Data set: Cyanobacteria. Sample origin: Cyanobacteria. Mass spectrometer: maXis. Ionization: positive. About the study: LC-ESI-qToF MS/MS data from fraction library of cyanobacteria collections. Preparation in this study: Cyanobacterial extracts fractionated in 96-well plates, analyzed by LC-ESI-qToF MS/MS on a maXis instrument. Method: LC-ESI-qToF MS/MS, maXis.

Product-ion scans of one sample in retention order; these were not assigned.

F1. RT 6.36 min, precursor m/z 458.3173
121.0648;12 | 133.0865;18 | 147.0794;7 | 178.1148;9 | 209.1150;12 | 210.1191;7 | 247.2053;8 | 291.2350;20 | 292.2328;8 | 315.1796;95
316.1812;18 | 335.2554;6 | 379.1709;10 | 397.1683;16 | 398.1756;12 | 415.1776;9 | 433.1909;13 | 433.2317;6 | 434.1998;13 | 441.3199;100
442.3240;31 | 451.2044;11

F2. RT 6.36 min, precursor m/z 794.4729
109.0313;36 | 121.0621;37 | 133.0856;37 | 149.0975;51 | 165.0880;51 | 193.1005;40 | 193.1337;41 | 209.1106;48 | 233.1911;84 | 260.1182;44
265.1786;39 | 277.2117;62 | 369.1075;47 | 385.1722;100 | 397.1616;36 | 416.1874;37 | 576.2104;46 | 678.7958;37 | 691.3859;37 | 734.3678;41
775.4061;42 | 784.8835;38

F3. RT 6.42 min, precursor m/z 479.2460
169.1269;62 | 182.1163;54 | 213.0747;57 | 259.1351;58 | 277.1491;83 | 284.1671;61 | 341.3413;61 | 361.2542;67 | 379.1606;72 | 383.2845;57
391.2209;79 | 395.1373;52 | 398.1760;77 | 415.1773;94 | 424.3099;53 | 424.7896;58 | 434.2600;100 | 435.2429;73 | 439.1982;69 | 456.1986;80
476.2999;54 | 477.2765;80

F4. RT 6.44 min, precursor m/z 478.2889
155.0950;56 | 163.1960;52 | 285.1474;53 | 352.1320;52 | 371.7577;55 | 377.2496;50 | 379.1520;70 | 394.9789;51 | 397.1699;92 | 407.2386;50
413.1516;50 | 415.1795;100 | 424.7933;50 | 431.1543;79 | 433.0241;50 | 434.2610;90 | 435.2536;51 | 449.2738;71 | 451.2063;83 | 458.1644;58
475.3030;84 | 476.3061;82

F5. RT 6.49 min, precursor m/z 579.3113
160.0342;66 | 174.0755;56 | 201.1591;84 | 213.0899;76 | 243.1187;66 | 342.0157;82 | 357.0576;56 | 381.1653;58 | 385.1761;100 | 397.1699;56
406.1768;76 | 468.3392;58 | 474.4879;77 | 483.7183;85 | 485.3567;74 | 510.7370;65 | 514.1683;71 | 530.1634;66 | 560.3056;74 | 572.8491;58
576.3459;66 | 576.3937;63

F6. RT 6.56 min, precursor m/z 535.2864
201.0770;53 | 308.8671;61 | 334.2572;58 | 349.1591;49 | 359.9927;48 | 364.8459;52 | 385.1834;54 | 397.1718;100 | 398.1822;50 | 401.0147;47
402.1513;46 | 407.8505;49 | 411.7785;46 | 434.2396;54 | 450.3992;50 | 470.1751;47 | 475.2766;46 | 497.3327;47 | 519.3401;47 | 526.6174;52
532.3408;63 | 533.2603;59

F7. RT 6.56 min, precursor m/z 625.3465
159.0813;5 | 193.1589;5 | 197.0729;5 | 198.0940;5 | 250.1378;5 | 268.9550;6 | 277.1729;6 | 291.9430;7 | 299.1929;5 | 315.0394;7
322.8906;5 | 332.9268;5 | 393.2337;5 | 409.3107;7 | 437.5012;6 | 441.8703;7 | 492.8868;6 | 515.1671;6 | 538.1752;5 | 561.2899;5
596.9412;6 | 623.3776;100

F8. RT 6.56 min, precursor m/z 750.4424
135.0052;36 | 162.0620;32 | 178.0866;36 | 190.0598;34 | 238.0806;80 | 240.0757;36 | 266.0705;85 | 267.0769;38 | 268.0735;64 | 314.1639;34
385.1819;52 | 393.1665;97 | 395.1654;48 | 427.2058;29 | 450.8385;35 | 520.2679;78 | 521.2811;43 | 522.2667;100 | 642.7953;38 | 648.3604;45
649.3717;48 | 718.6150;33

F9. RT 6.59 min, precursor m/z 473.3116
131.0892;31 | 136.9173;27 | 151.1113;38 | 159.9787;26 | 223.1945;30 | 243.1402;34 | 280.1453;29 | 323.1519;29 | 333.7336;29 | 348.1114;27
370.8769;30 | 385.1724;37 | 386.0803;28 | 387.1681;58 | 424.1880;28 | 445.0053;29 | 447.2079;26 | 460.2386;35 | 468.2527;31 | 470.2823;49
470.7843;100 | 471.3629;30

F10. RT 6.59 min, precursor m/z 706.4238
133.1043;85 | 135.1232;51 | 203.0829;52 | 263.1253;49 | 277.2243;80 | 281.0631;53 | 313.2723;61 | 371.1606;67 | 386.1976;79 | 393.2023;51
393.3128;51 | 451.3333;51 | 457.3399;54 | 507.2838;51 | 512.2714;56 | 519.2316;65 | 623.4521;51 | 668.0914;63 | 681.0703;56 | 692.9110;52
704.4787;56 | 704.5238;100

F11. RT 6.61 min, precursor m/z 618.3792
121.0653;40 | 142.1073;27 | 147.0817;68 | 165.0876;53 | 197.0841;28 | 233.1924;91 | 253.1425;45 | 263.1494;41 | 277.2180;100 | 278.2220;40
285.1305;33 | 389.1763;58 | 489.2657;49 | 490.2704;28 | 511.2471;38 | 550.3439;30 | 551.2703;36 | 552.2832;33 | 563.3501;44 | 601.3953;83
616.3459;37 | 616.3878;44

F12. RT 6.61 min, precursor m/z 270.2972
52.9912;62 | 109.1022;49 | 140.0508;65 | 141.0488;55 | 147.1137;60 | 166.9551;52 | 168.1427;66 | 194.0839;69 | 203.1396;47 | 204.9761;66
207.1758;46 | 218.1740;55 | 223.2093;51 | 232.1698;62 | 237.1817;55 | 246.1845;100 | 251.2091;70 | 256.1921;61 | 260.1797;62 | 260.8092;52
266.1485;46 | 267.2377;81

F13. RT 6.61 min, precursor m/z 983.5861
127.0736;100 | 158.9734;67 | 218.9631;73 | 226.9511;100 | 269.9612;87 | 310.2047;67 | 313.2792;71 | 357.1551;96 | 385.1807;96 | 425.1772;75
435.1858;83 | 491.1344;73 | 624.3865;71 | 689.1755;85 | 724.8813;87 | 770.5441;71 | 831.9528;69 | 856.5478;87 | 878.9744;73 | 884.5411;67
954.1451;69 | 981.5472;71

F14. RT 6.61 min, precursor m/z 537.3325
160.2053;32 | 209.1139;26 | 222.1254;41 | 266.1574;43 | 266.1912;29 | 281.0731;30 | 312.1602;29 | 322.1839;31 | 387.2958;27 | 398.1823;27
415.3279;29 | 417.3329;55 | 421.2950;27 | 432.2925;35 | 473.3559;84 | 501.3534;42 | 502.3581;43 | 503.3571;29 | 519.3578;93 | 520.3679;44
522.3515;27 | 535.3257;100

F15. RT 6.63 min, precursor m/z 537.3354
111.1299;8 | 266.1531;24 | 277.1796;11 | 304.1755;10 | 312.1612;15 | 322.1801;14 | 386.2848;15 | 387.2923;11 | 396.2664;10 | 404.2893;10
416.1921;9 | 417.3307;12 | 419.3341;9 | 435.3326;9 | 445.3232;10 | 463.3382;9 | 473.3557;42 | 491.3664;9 | 501.3419;17 | 519.3610;56
520.3668;17 | 535.3245;100

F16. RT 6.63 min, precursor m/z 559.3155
133.1019;34 | 241.1767;35 | 248.2066;34 | 288.9230;38 | 333.1665;33 | 335.1455;36 | 366.2728;38 | 386.1739;32 | 437.2722;38 | 443.3866;38
459.3876;36 | 465.1698;31 | 475.1812;42 | 493.1652;41 | 516.2426;49 | 518.1888;34 | 541.3380;100 | 543.3352;31 | 544.3563;32 | 545.5176;36
556.3595;38 | 557.3363;32

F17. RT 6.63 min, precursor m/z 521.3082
107.9701;39 | 139.0727;31 | 167.0168;32 | 181.0146;34 | 199.0166;31 | 249.1643;35 | 255.1197;37 | 257.0815;34 | 299.1584;35 | 308.1295;33
325.0219;35 | 379.1703;41 | 385.1808;37 | 398.1981;33 | 422.2227;50 | 437.4720;32 | 447.1548;36 | 453.1603;34 | 477.1919;32 | 487.3925;38
490.0103;39 | 519.3268;100

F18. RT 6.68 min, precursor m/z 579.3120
467.2272;100

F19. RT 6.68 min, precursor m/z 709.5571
366.2977;100 | 367.3004;23

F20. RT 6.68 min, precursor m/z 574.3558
100.0479;22 | 121.0638;38 | 131.0674;22 | 140.0437;33 | 150.0684;33 | 169.0465;50 | 183.0983;22 | 197.0823;59 | 209.1185;28 | 220.1219;34
233.1886;52 | 235.1256;47 | 298.1576;24 | 329.1563;44 | 340.1848;26 | 428.7950;22 | 445.2421;48 | 507.2477;27 | 519.3213;27 | 543.3491;23
557.3701;100 | 558.3720;34

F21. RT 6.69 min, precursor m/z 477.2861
156.0734;17 | 167.0734;21 | 199.0980;45 | 213.0577;17 | 214.0494;19 | 245.0585;16 | 255.1610;17 | 311.0359;19 | 337.1639;26 | 338.0994;18
338.1580;16 | 366.2975;100 | 367.3006;20 | 376.2231;23 | 379.1587;26 | 387.1483;17 | 388.9242;18 | 419.8215;21 | 444.1993;17 | 454.1801;17
474.3466;41 | 475.3392;37

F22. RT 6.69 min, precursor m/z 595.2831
149.8393;80 | 173.0972;62 | 243.0997;100 | 251.1649;74 | 253.1717;68 | 321.8686;58 | 345.2284;64 | 363.1980;68 | 383.2619;67 | 391.2590;71
430.2427;65 | 467.5723;62 | 489.3100;64 | 494.4299;65 | 518.7869;72 | 519.3492;61 | 537.3121;62 | 565.6690;80 | 576.4598;74 | 591.3697;74
593.3272;64 | 593.3850;59

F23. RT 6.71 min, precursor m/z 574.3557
63.9766;35 | 121.0671;35 | 125.0114;34 | 147.0813;46 | 149.0972;86 | 169.0486;32 | 189.1308;34 | 213.0684;39 | 219.1202;100 | 228.0911;36
233.1913;54 | 233.2262;33 | 234.1906;54 | 241.1077;35 | 247.0690;33 | 257.0943;49 | 445.2432;40 | 476.8659;32 | 507.3313;39 | 557.3628;85
558.3721;37 | 572.8294;35

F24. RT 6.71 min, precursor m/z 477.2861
199.1049;23 | 210.7690;19 | 218.0775;22 | 231.1096;28 | 260.8381;21 | 307.1138;20 | 313.0151;20 | 319.1573;21 | 331.2585;23 | 363.2928;20
366.2980;100 | 367.3074;41 | 374.4034;20 | 404.7016;24 | 406.2284;20 | 429.1870;20 | 431.0233;19 | 438.2008;20 | 447.7507;20 | 458.1956;19
458.2594;21 | 474.3472;30

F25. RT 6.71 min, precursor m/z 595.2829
141.0961;36 | 155.0731;36 | 239.1165;39 | 251.1019;35 | 298.2745;34 | 306.2599;54 | 321.1942;33 | 344.3231;36 | 366.2914;100 | 385.1734;32
409.1457;39 | 443.1556;36 | 458.2381;32 | 499.1496;37 | 520.8379;44 | 532.3691;36 | 536.2794;37 | 552.2878;32 | 580.3271;45 | 586.4751;38
591.3674;35 | 592.3552;34

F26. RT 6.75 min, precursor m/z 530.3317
153.0500;61 | 155.0733;68 | 197.0806;96 | 219.1227;63 | 220.9438;65 | 226.0970;78 | 233.1870;61 | 250.1318;61 | 256.1669;68 | 263.1426;100
277.2146;94 | 287.1280;75 | 363.2516;78 | 366.3114;68 | 388.8462;63 | 423.1919;75 | 426.2526;61 | 478.8271;63 | 485.2910;58 | 513.3445;77
518.9916;71 | 525.3264;62

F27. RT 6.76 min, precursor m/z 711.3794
209.0940;10 | 220.9290;9 | 226.9507;9 | 255.8326;10 | 260.0965;10 | 268.1628;9 | 291.0871;10 | 327.2182;8 | 366.2951;100 | 366.3533;11
366.4019;11 | 367.3046;25 | 368.2960;10 | 369.3075;9 | 385.1895;10 | 386.1744;9 | 390.2996;11 | 486.3613;12 | 594.1688;8 | 599.2952;9
657.5272;11 | 670.4293;9

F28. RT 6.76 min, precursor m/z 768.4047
228.1274;31 | 267.2055;29 | 313.2585;29 | 329.8767;33 | 330.9222;31 | 362.9330;32 | 394.2610;29 | 429.2119;31 | 507.3470;32 | 599.8191;33
621.8486;29 | 651.2551;31 | 689.2285;39 | 727.3885;37 | 743.9902;34 | 745.4403;41 | 746.4327;36 | 747.0495;36 | 756.4644;29 | 765.4628;93
765.9396;39 | 766.4665;100

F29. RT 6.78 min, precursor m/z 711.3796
111.9710;12 | 142.1836;13 | 143.0749;10 | 158.9035;12 | 167.8490;9 | 173.0951;9 | 176.0585;9 | 211.0673;12 | 279.1852;12 | 306.0066;9
315.1603;9 | 366.2987;100 | 367.2983;14 | 367.3486;11 | 371.1690;10 | 371.2189;9 | 385.1735;9 | 391.2443;11 | 487.1435;12 | 551.3449;9
665.9033;10 | 671.9409;10

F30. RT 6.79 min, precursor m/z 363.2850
76.9081;25 | 111.0212;26 | 123.0811;25 | 131.0781;31 | 133.0837;42 | 158.9612;22 | 169.1951;23 | 172.1198;29 | 177.1122;27 | 195.1199;100
235.1241;25 | 250.0472;29 | 273.2614;28 | 286.3083;33 | 305.0569;30 | 307.1007;33 | 315.1956;32 | 317.1490;22 | 341.2400;29 | 361.2431;24

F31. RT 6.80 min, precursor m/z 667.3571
154.9862;26 | 163.0057;22 | 173.1154;24 | 226.9562;22 | 242.1045;22 | 264.0603;28 | 296.9558;22 | 326.1552;29 | 330.1511;25 | 359.0075;21
366.2963;40 | 427.2096;24 | 430.0113;21 | 460.0501;25 | 530.8774;21 | 629.2367;96 | 630.2390;100 | 630.4324;22 | 631.2248;85 | 632.2242;35
665.2103;90 | 665.4257;22

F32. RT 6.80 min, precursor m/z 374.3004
116.0541;7 | 156.1753;6 | 171.8087;8 | 172.1143;34 | 173.1157;7 | 185.1342;6 | 189.8621;9 | 258.2761;6 | 265.8923;7 | 268.2970;33
269.3049;10 | 271.2344;8 | 287.2387;6 | 300.1710;6 | 306.1065;7 | 311.2954;7 | 349.2146;6 | 352.1850;9 | 355.1003;7 | 356.3160;100
357.3154;31 | 364.8076;6

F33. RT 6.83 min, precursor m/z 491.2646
139.0350;43 | 140.0600;47 | 151.0352;51 | 169.0451;100 | 197.0769;46 | 241.1011;51 | 243.1770;53 | 257.1007;44 | 258.1033;57 | 296.7739;45
298.0953;45 | 379.1388;52 | 379.1814;74 | 391.1994;49 | 419.1973;66 | 425.2289;48 | 447.1438;50 | 473.2823;47 | 488.3633;58 | 489.1201;44
489.3156;66 | 489.3930;44

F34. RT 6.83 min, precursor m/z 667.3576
188.9828;15 | 191.1145;15 | 226.9498;14 | 285.1209;15 | 323.2514;14 | 335.1050;14 | 366.3490;16 | 390.2906;15 | 410.4302;15 | 417.2112;17
436.5146;18 | 516.4001;17 | 521.1687;15 | 607.3748;25 | 629.2305;100 | 630.2411;32 | 631.2317;67 | 632.2284;26 | 633.2307;19 | 647.2776;19
665.2118;61 | 665.4076;17

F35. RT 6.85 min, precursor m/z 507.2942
128.0400;56 | 142.0668;51 | 155.0656;100 | 166.0895;58 | 171.0634;51 | 205.1925;58 | 245.1238;48 | 252.1308;64 | 311.1375;49 | 320.0536;50
340.3314;52 | 382.2182;61 | 391.2155;57 | 415.2018;63 | 424.3679;50 | 424.9092;59 | 434.1854;59 | 434.9944;50 | 442.2006;51 | 465.7277;61
483.2098;49 | 504.3649;67

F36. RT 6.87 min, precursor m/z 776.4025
226.9518;68 | 270.9786;32 | 351.2106;36 | 365.1761;34 | 418.8877;38 | 427.2066;42 | 432.3127;33 | 439.1546;38 | 465.2378;36 | 520.2786;33
530.7257;40 | 695.7676;33 | 704.2237;37 | 704.3029;39 | 730.3771;38 | 734.7886;43 | 738.9376;35 | 755.4640;36 | 773.4410;88 | 773.5398;34
773.9490;100 | 774.4547;77

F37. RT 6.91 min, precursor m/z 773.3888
102.9447;41 | 186.1480;41 | 195.0076;42 | 226.9525;91 | 280.1688;47 | 280.1921;43 | 294.1873;40 | 306.1778;70 | 408.1468;45 | 422.2068;41
446.2137;41 | 455.3105;58 | 611.1481;45 | 682.1747;42 | 746.9431;40 | 749.6705;64 | 754.9382;39 | 757.4468;50 | 757.9400;60 | 758.4471;79
761.4620;57 | 771.4647;100

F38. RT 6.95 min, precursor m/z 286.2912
95.0867;51 | 107.0889;39 | 113.1340;31 | 123.1158;34 | 164.1563;46 | 170.0110;29 | 266.2495;31 | 284.2885;43 | 284.3284;100

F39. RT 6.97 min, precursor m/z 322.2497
133.0836;65 | 135.1162;70 | 183.9179;77 | 191.0846;85 | 193.0179;83 | 197.0311;72 | 200.9613;63 | 208.0361;67 | 221.1122;73 | 223.1023;65
227.9468;60 | 262.2865;100 | 263.2123;97 | 300.9027;60 | 302.2402;63 | 315.1878;63 | 320.1491;72

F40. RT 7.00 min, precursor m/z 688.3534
96.1142;38 | 152.0743;39 | 184.9857;37 | 226.9513;100 | 347.2915;50 | 362.9216;39 | 366.2884;51 | 385.1934;44 | 392.2363;39 | 392.3109;73
427.2639;47 | 481.3052;37 | 489.6937;39 | 496.3070;76 | 519.7581;44 | 543.2617;37 | 565.8259;44 | 597.8223;40 | 631.3885;38 | 669.4196;40
680.3334;39 | 685.3779;58

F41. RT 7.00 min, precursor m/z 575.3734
151.1505;44 | 156.1383;39 | 183.1201;38 | 198.0924;50 | 218.0895;38 | 233.1870;47 | 248.1779;49 | 260.0804;40 | 264.1562;40 | 274.0873;52
277.1776;41 | 277.2196;40 | 359.2458;38 | 381.1303;51 | 413.3767;100 | 450.0492;51 | 460.3200;42 | 487.8546;52 | 524.2641;40 | 531.1169;41
562.4415;46 | 572.2729;39

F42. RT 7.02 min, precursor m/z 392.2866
149.0222;100 | 178.9857;52 | 183.1148;71 | 218.1161;75 | 242.2600;68 | 250.1823;90 | 261.9744;56 | 262.1783;58 | 277.1270;51 | 277.9758;53
279.1284;51 | 293.2143;68 | 302.2187;66 | 334.8729;91 | 352.7164;57 | 375.3042;57 | 376.3087;56 | 389.1721;52 | 389.2625;92 | 389.8556;49
390.2846;74 | 390.3666;66

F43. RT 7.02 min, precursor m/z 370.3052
96.8865;15 | 106.0858;100 | 142.0862;20 | 174.0860;17 | 175.1906;18 | 179.9695;17 | 181.1568;15 | 184.1612;20 | 190.9831;17 | 219.1372;16
263.0029;19 | 269.8766;14 | 305.9053;14 | 309.2779;25 | 324.3339;14 | 330.2637;13 | 335.3064;14 | 356.3249;18 | 368.3216;13

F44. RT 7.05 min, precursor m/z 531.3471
154.0661;41 | 230.9251;31 | 268.1168;32 | 270.8906;42 | 277.2227;39 | 297.1996;31 | 379.2362;32 | 421.2704;31 | 428.3213;32 | 429.0300;33
430.3171;31 | 433.1993;42 | 450.0656;36 | 452.1960;33 | 454.2805;31 | 460.2084;33 | 471.2373;34 | 475.2983;35 | 477.3137;32 | 495.3420;33
497.3542;100 | 513.3663;32

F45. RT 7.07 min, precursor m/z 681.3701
93.0714;70 | 146.0725;65 | 226.9494;63 | 271.1523;63 | 285.1276;70 | 309.0870;56 | 311.9346;65 | 357.1507;59 | 363.1823;62 | 374.2065;90
376.3032;59 | 377.3236;67 | 382.1907;83 | 392.3146;59 | 435.2099;78 | 453.2539;67 | 466.3718;65 | 481.3083;62 | 545.2706;63 | 601.4318;59
641.0347;79 | 679.4323;100

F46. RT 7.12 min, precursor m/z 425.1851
128.0807;48 | 150.0612;70 | 151.1089;50 | 202.0152;52 | 209.0536;43 | 255.0881;50 | 261.1052;48 | 270.0987;44 | 279.1381;44 | 281.1335;44
288.9242;71 | 309.1507;43 | 318.0208;49 | 349.1557;47 | 362.8608;43 | 364.2002;47 | 365.1934;100 | 374.2689;46 | 386.1807;46 | 386.2485;50
391.2947;51 | 391.3337;42

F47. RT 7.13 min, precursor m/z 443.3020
100.0838;51 | 169.0136;32 | 179.9586;35 | 208.1424;33 | 326.1677;30 | 339.7521;30 | 345.1695;38 | 363.2780;30 | 364.7816;30 | 366.3188;30
373.1494;31 | 376.3410;100 | 377.3282;41 | 378.8723;30 | 393.3603;37 | 401.1817;30 | 409.3030;36 | 417.2122;31 | 429.3601;34 | 436.0500;37
441.1833;39 | 441.3303;64

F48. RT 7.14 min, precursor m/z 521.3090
114.0547;48 | 127.0356;52 | 141.0560;61 | 142.0576;44 | 147.1186;56 | 176.0265;49 | 215.0932;47 | 230.1132;44 | 235.1206;45 | 239.1875;54
251.7805;41 | 259.1100;56 | 270.3179;47 | 295.0902;44 | 385.1932;53 | 420.8665;55 | 421.2340;47 | 425.2135;100 | 453.1999;43 | 472.1929;45
493.4087;43 | 498.4122;48

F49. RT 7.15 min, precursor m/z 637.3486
95.0810;76 | 235.1267;84 | 248.0681;96 | 259.2081;78 | 273.1129;82 | 339.1251;76 | 341.2137;78 | 376.3251;78 | 382.4601;80 | 415.9084;78
423.6801;84 | 425.2021;78 | 440.7001;95 | 462.2304;80 | 477.3314;80 | 493.2849;82 | 501.8169;76 | 548.4365;76 | 552.2648;75 | 554.5073;100
621.2629;78 | 635.3994;78

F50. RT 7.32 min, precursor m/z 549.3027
138.0515;67 | 141.0654;66 | 169.0835;67 | 202.0859;100 | 213.1450;64 | 220.9318;74 | 235.8689;61 | 243.1217;61 | 266.1459;72 | 274.1037;69
301.1343;89 | 348.2341;79 | 366.9399;74 | 390.0085;70 | 400.2901;90 | 424.2069;64 | 436.3243;74 | 441.2100;87 | 469.9684;69 | 481.2090;66
508.5398;67 | 538.3280;62

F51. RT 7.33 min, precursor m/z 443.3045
144.1382;65 | 173.0948;59 | 204.1251;65 | 209.1255;63 | 212.1583;66 | 227.1245;65 | 235.1267;69 | 267.0915;68 | 268.1822;63 | 270.8613;63
274.0971;66 | 274.2190;78 | 309.2372;59 | 310.2154;74 | 320.1538;72 | 342.1848;69 | 345.3064;76 | 356.1893;100 | 419.1657;75 | 423.0346;72
427.0787;88 | 432.7069;59

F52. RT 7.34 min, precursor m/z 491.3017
111.0437;77 | 136.0730;52 | 192.1393;53 | 215.0868;52 | 262.1796;72 | 288.9255;81 | 312.7188;57 | 337.1596;100 | 379.9412;67 | 390.2669;53
392.3218;52 | 393.3119;53 | 401.1973;56 | 402.8093;55 | 405.9950;51 | 419.1819;55 | 421.1797;60 | 442.1707;52 | 443.1966;65 | 483.8000;79
489.2697;53 | 489.3752;51

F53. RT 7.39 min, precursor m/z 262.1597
109.0645;84 | 134.9470;85 | 135.0534;62 | 161.0978;64 | 180.9767;59 | 185.0988;75 | 187.1051;98 | 204.1415;100 | 211.0604;67 | 216.9089;66
220.1686;69 | 239.1098;79 | 240.7498;69 | 241.9494;57 | 249.1122;75 | 251.0918;74 | 253.8936;59 | 260.1598;61

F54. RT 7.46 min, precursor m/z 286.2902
107.0745;51 | 118.0680;29 | 126.0348;37 | 158.1289;29 | 162.8661;30 | 209.1081;33 | 213.1914;28 | 215.1932;28 | 215.9608;38 | 220.9342;29
240.7442;31 | 243.1991;40 | 245.1427;30 | 252.1500;29 | 257.1678;40 | 263.9555;35 | 266.0873;29 | 269.3011;35 | 274.7563;28 | 284.2961;100
284.3281;46

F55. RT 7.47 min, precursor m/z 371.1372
140.1427;50 | 162.9805;56 | 210.1454;53 | 252.1847;45 | 259.0541;33 | 295.2234;38 | 300.8406;35 | 302.2160;36 | 303.9726;48 | 305.2195;35
305.9083;57 | 315.8276;41 | 327.2291;58 | 328.2355;100 | 329.1105;38 | 329.2261;87 | 331.0920;35 | 355.2582;34 | 362.2808;50 | 368.7068;46
369.2633;42 | 369.3089;80

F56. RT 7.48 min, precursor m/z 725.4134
131.0846;6 | 132.9963;8 | 208.1480;10 | 259.7786;6 | 355.2845;9 | 374.3018;100 | 375.3038;27 | 392.3227;8 | 418.2776;7 | 425.2091;6
426.2151;6 | 466.8927;6 | 521.2104;6 | 522.8564;7 | 523.1068;8 | 595.2892;6 | 599.0388;6 | 661.3900;6 | 672.7906;7 | 721.4620;16
722.4491;6 | 723.4405;12

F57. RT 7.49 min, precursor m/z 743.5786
125.0646;7 | 187.8628;7 | 199.1427;7 | 237.0925;7 | 303.1920;7 | 317.2931;8 | 339.2307;7 | 358.1143;11 | 372.7989;7 | 374.3015;100
375.2544;7 | 375.3043;27 | 376.2979;12 | 377.3120;9 | 390.2696;7 | 399.2069;7 | 496.8573;7 | 611.3804;8 | 620.7458;8 | 725.8235;7
739.4626;8 | 741.4122;12

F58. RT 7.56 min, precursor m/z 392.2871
105.0004;11 | 111.1150;11 | 150.0851;13 | 164.1014;10 | 208.1290;9 | 209.0962;10 | 220.1628;14 | 221.1741;43 | 234.1451;21 | 234.1810;10
236.1649;14 | 250.1783;23 | 262.1778;100 | 263.1776;25 | 273.1055;11 | 275.8685;10 | 300.9608;10 | 370.2707;10 | 371.7503;13 | 374.3016;40
375.3062;13 | 390.2766;13

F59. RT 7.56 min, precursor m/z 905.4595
131.0501;92 | 219.0480;80 | 271.1685;73 | 284.9662;71 | 301.2163;78 | 311.1335;90 | 375.3197;75 | 399.1748;76 | 413.2328;81 | 413.8723;69
423.0933;69 | 466.8917;100 | 543.9374;73 | 565.9425;76 | 583.6483;75 | 705.0052;75 | 713.3045;93 | 780.1902;71 | 830.7344;71 | 876.6257;68
897.0065;69 | 902.4567;68

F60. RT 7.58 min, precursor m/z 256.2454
95.9328;100 | 102.0967;68 | 136.9336;72 | 142.1215;75 | 147.0968;63 | 149.1313;63 | 151.1577;58 | 161.1311;58 | 165.1651;58 | 172.1690;71
179.1052;58 | 184.9720;72 | 191.1699;65 | 195.9069;69 | 208.1595;77 | 209.1830;62 | 213.0955;71 | 213.9156;63 | 215.8965;66 | 238.1881;71
241.0469;82 | 252.7729;65

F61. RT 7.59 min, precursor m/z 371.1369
231.1853;78 | 236.9979;100 | 247.9300;80 | 313.0820;91 | 316.0328;83 | 327.2178;80 | 332.7163;98 | 349.7582;93 | 368.4089;78 | 369.2133;61

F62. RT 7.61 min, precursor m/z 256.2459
64.0897;75 | 93.0677;83 | 122.0563;79 | 124.0786;79 | 131.9496;87 | 140.0508;67 | 142.0290;81 | 178.9907;77 | 188.9831;73 | 190.9911;73
196.1075;81 | 199.0363;92 | 210.0936;81 | 222.0424;100 | 232.9235;65 | 237.2186;96 | 239.1966;85 | 241.1396;69 | 248.9055;94 | 254.1766;73

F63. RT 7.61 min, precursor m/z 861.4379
261.1469;67 | 279.2177;65 | 301.0923;83 | 319.1041;64 | 323.1017;81 | 329.1214;74 | 443.2189;93 | 448.9012;74 | 488.2191;64 | 491.2844;68
513.1906;77 | 519.1362;64 | 562.2429;65 | 591.2369;70 | 591.3347;77 | 593.1838;81 | 690.7228;70 | 762.4393;65 | 808.9012;65 | 857.5317;91
858.5497;100 | 859.4804;70
